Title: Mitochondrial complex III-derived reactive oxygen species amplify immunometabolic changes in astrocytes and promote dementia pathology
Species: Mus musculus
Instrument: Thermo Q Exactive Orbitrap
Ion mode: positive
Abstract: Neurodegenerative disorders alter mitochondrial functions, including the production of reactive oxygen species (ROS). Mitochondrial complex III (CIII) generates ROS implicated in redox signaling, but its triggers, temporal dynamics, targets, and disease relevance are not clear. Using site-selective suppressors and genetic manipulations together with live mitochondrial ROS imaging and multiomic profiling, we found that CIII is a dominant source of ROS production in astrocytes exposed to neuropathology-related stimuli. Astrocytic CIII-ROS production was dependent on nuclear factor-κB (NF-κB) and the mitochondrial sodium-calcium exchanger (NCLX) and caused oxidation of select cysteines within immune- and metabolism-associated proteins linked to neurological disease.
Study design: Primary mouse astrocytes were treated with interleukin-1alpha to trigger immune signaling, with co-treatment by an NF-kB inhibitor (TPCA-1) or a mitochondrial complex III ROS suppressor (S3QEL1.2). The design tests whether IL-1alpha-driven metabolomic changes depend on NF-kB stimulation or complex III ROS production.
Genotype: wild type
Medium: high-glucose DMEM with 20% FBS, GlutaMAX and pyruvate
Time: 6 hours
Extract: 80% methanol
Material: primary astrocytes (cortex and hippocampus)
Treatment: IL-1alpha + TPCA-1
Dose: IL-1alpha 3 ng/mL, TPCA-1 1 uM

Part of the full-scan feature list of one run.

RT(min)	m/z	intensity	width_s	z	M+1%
7.23	451.138	5.4e4	22	-	-
7.23	427.106	4.9e4	16	-	-
7.23	448.174	4.7e4	10	-	-
7.23	542.226	4.3e4	11	-	-
7.23	146.092	3.8e4	12	-	-
7.23	108.044	3.4e4	67	-	-
7.23	337.176	3.4e4	11	-	-
7.23	172.096	3.3e4	11	-	-
7.25	439.244	1.6e5	12	-	-
7.25	132.111	1.6e5	12	-	-
7.25	332.096	9.2e4	16	-	-
7.25	327.140	6.7e4	11	-	-
7.25	238.071	5.5e4	21	-	-
7.25	329.142	5.3e4	17	-	-
7.25	355.119	3.5e4	31	-	-
7.25	185.114	3.4e4	22	-	-
7.25	188.175	3.2e4	12	-	-
7.27	348.174	4.1e5	15	1	21
7.27	367.168	2.1e5	17	1	36
7.27	138.066	2.0e5	13	-	-
7.27	180.076	1.9e5	11	-	-
7.27	700.418	1.5e5	11	1	58
7.27	383.142	1.4e5	13	-	-
7.27	427.746	9.0e4	9	-	-
7.27	498.250	8.3e4	12	-	-
7.27	350.712	8.0e4	9	2	70
7.27	403.177	7.8e4	18	-	-
7.27	516.261	7.5e4	15	1	47
7.27	86.099	7.2e4	7	-	-
7.27	257.123	6.7e4	18	-	-
7.27	383.209	6.7e4	9	-	-
7.27	250.050	6.5e4	17	-	-
7.27	427.177	6.0e4	17	-	-
7.27	673.307	5.2e4	13	-	-
7.27	216.089	5.1e4	20	-	-
7.27	155.118	4.7e4	15	-	-
7.27	140.107	4.2e4	159	-	-
7.27	704.576	4.0e4	17	-	-
7.27	237.075	4.0e4	6	-	-
7.27	273.129	3.9e4	12	-	-
